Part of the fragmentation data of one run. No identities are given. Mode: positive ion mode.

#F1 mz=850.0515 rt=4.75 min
# Dominant, over 60%
807.9989
# Major, 25 to 60%
809.0130
# Minor, 5 to 25%
305.1856, 308.7647, 365.2774, 373.7751, 381.2429, 428.0824, 452.9236, 497.4268, 544.7599, 635.5108, 675.9631, 676.0055, 704.0615, 704.2892, 744.7098, 779.9111, 808.0640, 808.1400, 811.5650, 850.0495

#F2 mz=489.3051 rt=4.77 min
# Dominant, over 60%
489.3022
# Minor, 5 to 25%
213.9118, 223.9808, 285.1685, 329.1887, 331.8470, 413.0040, 418.1044, 425.1004, 467.0879, 469.2060, 487.1086
# Trace, up to 5%
137.0449, 252.9803, 449.4769

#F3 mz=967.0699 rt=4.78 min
# Dominant, over 60%
922.0078
# Minor, 5 to 25%
505.8931, 565.9589, 677.9675, 789.9841, 923.0140
# Trace, up to 5%
242.9664, 476.4677

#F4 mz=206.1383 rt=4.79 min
# Dominant, over 60%
206.1358
# Minor, 5 to 25%
102.0591, 122.0700, 134.0681, 138.9607, 184.8308, 188.1259
# Trace, up to 5%
125.9834, 183.9756

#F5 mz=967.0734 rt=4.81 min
# Dominant, over 60%
922.0073
# Major, 25 to 60%
923.0253
# Minor, 5 to 25%
236.9620, 341.9326, 677.9835, 924.0113
# Trace, up to 5%
229.9156

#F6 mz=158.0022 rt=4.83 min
# Dominant, over 60%
106.9910, 158.0028
# Minor, 5 to 25%
123.0810, 126.0374

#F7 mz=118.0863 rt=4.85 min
# Dominant, over 60%
118.0865
# Minor, 5 to 25%
89.9414

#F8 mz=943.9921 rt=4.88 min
# Dominant, over 60%
943.9855
# Major, 25 to 60%
432.9921
# Minor, 5 to 25%
164.0341, 304.8391, 316.9744, 514.7855, 558.9363, 560.7173, 597.8274, 615.3133, 619.1214, 636.5299, 654.6582, 726.9243, 730.9830, 749.7344, 844.7156, 871.6125
# Trace, up to 5%
747.7363, 748.2193

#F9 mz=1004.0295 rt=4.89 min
# Dominant, over 60%
943.9926
# Major, 25 to 60%
556.5939
# Minor, 5 to 25%
445.2245, 486.0891, 515.0723, 564.8401, 573.8931, 597.0471, 606.9047, 622.0327, 718.9824, 726.7640, 750.1262, 778.8293, 817.8351, 818.1802, 828.9609, 902.8965, 909.0224, 919.5822, 944.9971, 954.6253

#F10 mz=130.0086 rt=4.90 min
# Dominant, over 60%
130.0060
# Major, 25 to 60%
86.0162, 114.0873

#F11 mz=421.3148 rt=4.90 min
# Dominant, over 60%
376.2593
# Major, 25 to 60%
377.2639, 421.3177
# Minor, 5 to 25%
292.2026, 302.1877, 378.2668

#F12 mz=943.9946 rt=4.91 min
# Dominant, over 60%
943.9859
# Major, 25 to 60%
398.2400, 431.1808, 478.2154, 598.5996, 671.0558
# Minor, 5 to 25%
279.1669, 445.9035, 566.6544, 570.7534, 615.3856, 707.6131, 771.9486, 812.9971, 883.8163, 888.9001, 905.9388
# Trace, up to 5%
450.1209, 537.3949

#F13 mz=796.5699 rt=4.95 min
# Dominant, over 60%
376.2580, 421.3165
# Minor, 5 to 25%
292.2030, 377.2683, 422.3270, 462.1691
# Trace, up to 5%
265.2119, 301.0000, 376.0858, 421.2415, 683.3522

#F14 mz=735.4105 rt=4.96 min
# Dominant, over 60%
207.0966, 283.1494
# Major, 25 to 60%
177.0912, 208.0985, 223.1268, 299.1739, 329.1954, 359.2093, 551.2816, 673.3704
# Minor, 5 to 25%
310.7641, 330.1979, 359.2597, 360.2166, 371.7979, 393.1298, 427.2365, 463.0292, 505.2433, 609.7053, 636.6349, 693.5590

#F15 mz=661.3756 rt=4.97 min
# Dominant, over 60%
283.1519, 315.1775
# Major, 25 to 60%
177.0885, 207.0993
# Minor, 5 to 25%
284.1548, 316.1812
# Trace, up to 5%
253.1406

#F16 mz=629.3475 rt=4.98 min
# Dominant, over 60%
283.1460, 315.1772
# Major, 25 to 60%
177.0888, 181.0107, 207.1097, 497.1787, 515.3392
# Minor, 5 to 25%
178.0925, 291.9861, 297.1230, 347.2241, 401.9683, 426.4737, 459.8759, 478.1689, 512.1152, 525.8587, 529.0982, 533.0151, 564.9708, 575.1912, 590.4643

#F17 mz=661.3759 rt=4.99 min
# Dominant, over 60%
207.0993, 283.1500, 315.1787
# Major, 25 to 60%
177.0883
# Minor, 5 to 25%
102.0511, 117.0008, 117.0889, 208.1065, 239.1334, 241.1250, 252.1236, 284.1556, 316.1776, 322.8719, 360.2018, 374.9594, 474.3575, 475.2284, 575.0714, 583.0313, 618.9738, 626.6974

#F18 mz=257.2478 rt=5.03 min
# Dominant, over 60%
257.2509
# Major, 25 to 60%
253.0006
# Minor, 5 to 25%
130.0131, 175.0007, 205.1473, 214.2141, 223.1665, 239.0410, 255.1588

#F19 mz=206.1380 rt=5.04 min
# Dominant, over 60%
206.1367
# Major, 25 to 60%
131.0006
# Minor, 5 to 25%
105.0344, 120.9868, 165.8914, 170.1191, 188.1247, 189.1443, 199.0464

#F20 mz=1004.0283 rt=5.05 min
# Dominant, over 60%
943.9959
# Major, 25 to 60%
944.9885
# Minor, 5 to 25%
229.1364, 470.7919, 484.9310, 499.1714, 501.7693, 520.9496, 541.0228, 602.1625, 647.7892, 657.2156, 775.7029, 778.0421, 785.1843, 861.9484, 867.7499, 946.0039, 959.7476, 970.0363, 985.0126, 1000.8779

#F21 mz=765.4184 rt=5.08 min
# Dominant, over 60%
207.0967, 283.1497, 359.2009
# Major, 25 to 60%
208.1026, 242.9258, 510.7016
# Minor, 5 to 25%
227.1768, 271.1508, 293.1640, 329.1959, 377.2088, 378.2084, 403.0526, 469.1735, 479.0351, 601.1401, 605.2440, 614.3970, 616.0998, 720.0973, 728.5422, 763.3969

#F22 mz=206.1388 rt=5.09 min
# Dominant, over 60%
206.1402
# Minor, 5 to 25%
138.0915, 161.0776, 164.1022
# Trace, up to 5%
76.0764

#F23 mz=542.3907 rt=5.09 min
# Dominant, over 60%
101.0599, 498.4965
# Major, 25 to 60%
162.1116, 215.1321, 217.1368, 422.4956, 474.9766, 525.3638
# Minor, 5 to 25%
132.1348, 185.0759, 188.1005, 210.8448, 257.9248, 277.1857, 277.7910, 312.9731, 316.9044, 388.9221, 442.4867, 489.5027, 499.4839, 527.3678

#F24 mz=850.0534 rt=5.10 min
# Dominant, over 60%
808.0022
# Major, 25 to 60%
850.0487
# Minor, 5 to 25%
184.0721, 227.9244, 295.1939, 328.9606, 502.2851, 516.7281, 541.0186, 573.6198, 584.0143, 596.0079, 635.9771, 636.9590, 749.1381, 779.3240, 809.0097, 809.0453, 815.2686, 833.6447, 833.7967, 848.2261

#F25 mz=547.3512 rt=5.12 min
# Dominant, over 60%
547.3505
# Major, 25 to 60%
219.0961, 364.3158, 487.3145, 508.9057, 526.9937
# Minor, 5 to 25%
163.1110, 219.9277, 249.1919, 333.2057, 347.0089, 382.1614, 387.2131, 397.0887, 464.2519, 482.9113, 485.2441, 485.4514, 486.0433, 502.4255, 509.0517, 538.5007

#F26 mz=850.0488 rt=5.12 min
# Dominant, over 60%
807.9991
# Major, 25 to 60%
850.0557
# Minor, 5 to 25%
237.9708, 271.0318, 322.9015, 394.9499, 397.2566, 423.2447, 431.9459, 451.0947, 478.8206, 563.9570, 584.6041, 675.9915, 707.9645, 738.8811, 771.7003, 807.6290, 809.0144, 809.9985
# Trace, up to 5%
411.9398

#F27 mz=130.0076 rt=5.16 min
# Dominant, over 60%
130.0082
# Major, 25 to 60%
86.0199, 99.0129
# Minor, 5 to 25%
110.0189, 111.0425

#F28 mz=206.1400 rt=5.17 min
# Dominant, over 60%
136.1193, 163.9373, 184.9692, 188.1472

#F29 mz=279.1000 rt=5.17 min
# Dominant, over 60%
279.0994
# Minor, 5 to 25%
141.1275, 161.1274, 179.1393, 222.9890, 230.0818, 274.8543, 276.9782
# Trace, up to 5%
260.1411, 260.9378

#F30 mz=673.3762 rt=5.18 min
# Dominant, over 60%
177.0879, 207.0993, 283.1504, 359.2040
# Major, 25 to 60%
673.3784
# Minor, 5 to 25%
178.0925, 208.1045, 253.1414, 283.2332, 284.1520, 285.1586, 329.1934, 360.2043, 361.2095, 377.2147, 437.1994, 438.1965
# Trace, up to 5%
483.8394, 588.8625

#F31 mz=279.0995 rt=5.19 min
# Dominant, over 60%
279.1000
# Minor, 5 to 25%
163.1469, 193.0838, 236.8727, 239.8367, 251.1029, 254.8316, 263.2273, 277.1244

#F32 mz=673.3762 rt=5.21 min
# Dominant, over 60%
177.0858, 207.0971, 283.1529, 359.2025
# Major, 25 to 60%
360.1988, 673.3714
# Minor, 5 to 25%
178.0816, 208.1031, 285.1546, 305.1992, 306.2026, 329.1918, 361.2081, 377.2144, 378.2239, 456.2374, 465.5090, 530.9865, 560.1561, 572.9269, 595.9169, 627.9829

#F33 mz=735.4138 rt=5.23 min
# Dominant, over 60%
177.0859, 207.0970, 283.1527, 359.2035
# Major, 25 to 60%
284.1562, 673.3802, 703.3950
# Minor, 5 to 25%
178.0825, 191.1128, 208.0979, 237.1064, 253.1416, 254.1383, 329.1951, 330.2035, 347.2263, 360.1986, 377.2116, 381.0090, 434.3359, 674.3757, 704.4072

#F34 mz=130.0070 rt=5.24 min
# Dominant, over 60%
130.0079
# Minor, 5 to 25%
88.9929, 122.9693
# Trace, up to 5%
78.9936

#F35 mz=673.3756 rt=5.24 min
# Dominant, over 60%
175.1326, 283.1432, 315.1725, 359.2133, 657.4927
# Major, 25 to 60%
177.0872, 181.0731, 193.0844, 207.0932, 240.9002, 297.1490, 316.1739, 334.8362, 349.2593, 377.2256, 390.0096, 407.3062, 487.8142, 572.7536, 653.2345, 658.4644, 673.3838

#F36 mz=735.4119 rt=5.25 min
# Dominant, over 60%
207.0972, 283.1503, 359.2019, 703.3828
# Major, 25 to 60%
177.0878, 704.3862
# Minor, 5 to 25%
178.0899, 208.1004, 253.1411, 284.1526, 329.1904, 360.2037, 377.2174, 389.2076, 673.3724, 674.3782, 705.3907
# Trace, up to 5%
361.2072

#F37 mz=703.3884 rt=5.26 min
# Dominant, over 60%
207.0993, 283.1524, 359.2080
# Major, 25 to 60%
177.0880, 703.3941
# Minor, 5 to 25%
117.0943, 174.8621, 175.1306, 199.1251, 353.8815, 360.2011, 365.0987, 377.2181, 401.1118, 445.0082, 446.9106, 489.1650, 503.9276, 657.4867, 673.3554, 685.2622, 694.4891

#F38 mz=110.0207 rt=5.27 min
# Dominant, over 60%
98.5117
# Minor, 5 to 25%
89.5125, 90.5276, 98.4953

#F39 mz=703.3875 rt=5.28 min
# Dominant, over 60%
207.0972, 283.1522, 359.2124
# Major, 25 to 60%
177.0891, 425.2541, 703.3876
# Minor, 5 to 25%
227.0262, 284.1581, 313.1628, 323.2369, 360.2008, 369.1212, 381.2384, 395.8264, 454.9261, 539.8721, 557.9941, 641.0231, 654.6037, 663.4438, 673.3893, 688.3874

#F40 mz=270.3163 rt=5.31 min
# Dominant, over 60%
270.3128
# Minor, 5 to 25%
80.9484, 83.0254, 109.0625, 158.1911, 161.1303, 167.1389, 190.1724, 200.9009, 234.9106, 247.8872, 251.1976

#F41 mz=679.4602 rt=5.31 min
# Dominant, over 60%
679.4539
# Minor, 5 to 25%
131.0794, 178.9686, 257.0537, 329.1581, 388.9935, 394.8887, 398.8722, 473.3840, 529.0161, 530.8033, 597.0197, 625.0818, 636.9719, 643.4595, 660.3370, 675.2050, 676.3615, 677.5024
# Trace, up to 5%
157.1521, 398.8114, 664.8253

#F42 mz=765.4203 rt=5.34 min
# Dominant, over 60%
177.0885, 207.0979, 283.1497, 359.2074, 733.4023
# Major, 25 to 60%
377.2256, 703.3895, 704.4144
# Minor, 5 to 25%
147.0991, 284.1510, 329.1913, 338.9598, 345.1946, 360.1908, 389.2224, 419.2267, 427.1707, 594.1965, 633.5790, 669.9652, 697.7709, 738.9846

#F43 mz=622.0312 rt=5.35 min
# Dominant, over 60%
622.0277
# Minor, 5 to 25%
373.9660, 393.9700, 475.9887, 477.9943, 540.0105
# Trace, up to 5%
167.9416, 235.1310, 248.9233, 254.9198, 331.9578, 372.9431, 391.9612, 397.9441, 457.9838, 465.4902, 480.8316, 508.8177, 510.9310, 543.1035, 602.0143, 619.3430

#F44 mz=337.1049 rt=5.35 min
# Dominant, over 60%
337.1024
# Minor, 5 to 25%
123.0847, 139.0445, 155.1149, 225.8836, 235.1503, 275.1969, 315.1067, 330.6637, 331.2166, 335.2190

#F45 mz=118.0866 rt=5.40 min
# Dominant, over 60%
118.0851
# Minor, 5 to 25%
91.0555

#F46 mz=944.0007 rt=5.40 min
# Dominant, over 60%
391.1824, 467.9149, 581.1458, 612.1647, 658.5641, 659.1553, 706.1835, 749.8295, 878.8250, 923.2623, 925.0330, 930.2485
# Major, 25 to 60%
214.9250, 325.7719, 539.6510, 596.7374, 695.1429, 754.4264, 807.9982, 897.6086, 905.0092, 912.4923

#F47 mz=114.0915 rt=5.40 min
# Dominant, over 60%
114.0910
# Minor, 5 to 25%
101.9404

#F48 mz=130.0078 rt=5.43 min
# Dominant, over 60%
130.0081
# Major, 25 to 60%
88.9849

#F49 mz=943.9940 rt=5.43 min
# Dominant, over 60%
943.9989
# Minor, 5 to 25%
239.0079, 239.8365, 292.9873, 319.1889, 428.1255, 429.9608, 593.1390, 655.7493, 660.0220, 665.0241, 666.9326, 697.2359, 739.6414, 754.2866, 804.9553, 808.0160, 844.2274, 854.5810, 874.0322, 885.1099, 931.0773

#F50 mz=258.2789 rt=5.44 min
# Dominant, over 60%
258.2769
# Minor, 5 to 25%
113.0626, 129.0457, 218.9867, 223.1945, 233.0614, 239.2034, 240.2633, 241.2176

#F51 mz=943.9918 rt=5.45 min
# Dominant, over 60%
943.9891
# Major, 25 to 60%
160.9044, 727.0048
# Minor, 5 to 25%
208.0926, 269.1344, 416.1836, 422.9045, 457.0811, 477.5144, 493.8356, 500.9039, 521.7025, 589.0005, 665.0828, 671.9741, 747.5597, 757.8002, 791.0257, 809.8817, 826.1837, 855.4207, 934.1826

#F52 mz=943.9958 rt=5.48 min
# Dominant, over 60%
943.9848
# Major, 25 to 60%
465.8005
# Minor, 5 to 25%
359.2188, 498.7072, 507.9716, 540.7726, 572.3104, 606.5984, 611.1098, 639.0669, 671.0117, 683.2590, 715.5365, 728.3779, 737.1428, 761.4001, 829.6511, 853.4305, 886.3046, 890.0833, 920.8734, 922.0430

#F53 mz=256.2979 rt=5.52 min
# Dominant, over 60%
256.2995
# Minor, 5 to 25%
99.1188, 223.8044, 239.1505, 247.1187
# Trace, up to 5%
221.1867

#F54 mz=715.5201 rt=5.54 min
# Dominant, over 60%
117.0916, 715.5114
# Major, 25 to 60%
349.2570, 483.3653
# Minor, 5 to 25%
176.1289, 233.1707, 265.1516, 289.1954, 291.2151, 309.1448, 340.8188, 341.9122, 425.3162, 426.2979, 458.1888, 465.3363, 466.3407, 523.3903, 588.8321, 595.0501, 615.0691, 657.4702

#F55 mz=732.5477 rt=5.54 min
# Dominant, over 60%
732.5537
# Major, 25 to 60%
117.0908, 715.5177
# Minor, 5 to 25%
175.1306, 233.1825, 284.1271, 301.1742, 320.2250, 381.2201, 591.0578, 639.4947, 657.1788, 667.4453, 681.3918, 683.3339, 691.0041, 716.6106
# Trace, up to 5%
493.8535, 658.5779

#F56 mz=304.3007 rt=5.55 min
# Dominant, over 60%
304.3037
# Major, 25 to 60%
109.0978, 212.2405, 281.9032
# Minor, 5 to 25%
91.0525, 176.9551, 191.1729, 240.8708, 251.8620, 278.0737, 288.7055

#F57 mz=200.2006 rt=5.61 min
# Dominant, over 60%
200.2032
# Minor, 5 to 25%
123.1227, 158.0001, 159.9475, 160.9472, 181.9864
# Trace, up to 5%
106.9915

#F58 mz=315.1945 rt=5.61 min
# Dominant, over 60%
315.1956
# Major, 25 to 60%
187.1088
# Minor, 5 to 25%
127.0755, 141.1262, 149.0575, 166.0573, 174.0959, 179.1744, 179.9712, 185.0925, 199.1061, 213.1253, 219.2057, 227.1496, 251.1767, 254.0972, 268.3019, 275.1538, 279.2351, 280.2366, 293.0788, 313.2439

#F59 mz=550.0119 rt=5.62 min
# Dominant, over 60%
526.9932
# Major, 25 to 60%
229.1232, 528.9767
# Minor, 5 to 25%
183.0601, 263.1613, 315.1743, 318.0966, 344.0479, 436.9485, 453.9165, 454.9261, 469.1401, 505.1686, 508.3230, 509.9039, 513.1205, 514.0494, 517.3420, 523.8951, 530.2500, 530.5165, 531.9731

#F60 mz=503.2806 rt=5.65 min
# Dominant, over 60%
207.0982, 283.1493, 359.1988
# Major, 25 to 60%
177.0878, 253.1376
# Minor, 5 to 25%
75.0446, 111.0784, 151.0995, 201.9892, 208.0988, 242.9835, 249.1840, 283.0984, 284.1483, 377.2141, 379.1896, 423.3049, 441.2470, 455.2343, 455.7566, 457.2871, 501.0759

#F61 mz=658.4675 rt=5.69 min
# Dominant, over 60%
101.0567, 107.0713, 159.1007, 217.1406, 289.1691, 397.0179, 399.2599, 411.2335, 421.0325, 427.1391, 619.3138
# Major, 25 to 60%
101.1145, 117.0903, 207.0469, 288.9799, 309.2245, 333.2162, 397.1550, 515.0176, 522.4928, 561.0360, 651.6835

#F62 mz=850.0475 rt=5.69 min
# Dominant, over 60%
808.0019
# Major, 25 to 60%
311.1221, 809.0194
# Minor, 5 to 25%
113.9870, 223.0080, 223.9383, 227.9397, 266.1194, 277.1764, 289.1449, 302.0610, 319.9239, 384.8874, 431.0031, 480.1897, 509.3485, 659.3684, 770.4465, 772.0496, 774.9699, 786.4584, 807.9211

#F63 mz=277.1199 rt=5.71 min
# Dominant, over 60%
277.1196
# Minor, 5 to 25%
262.2250

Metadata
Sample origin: Homo sapiens
Instrument: maXis
Dentition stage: Mixed
Clinical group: severe dental caries
Extract: methanol-water (4:1)
Material: saliva
Method: C18 reverse phase, ESI positive, maXis
Dataset: Children Saliva
Tags: Saliva Childhood Caries Health
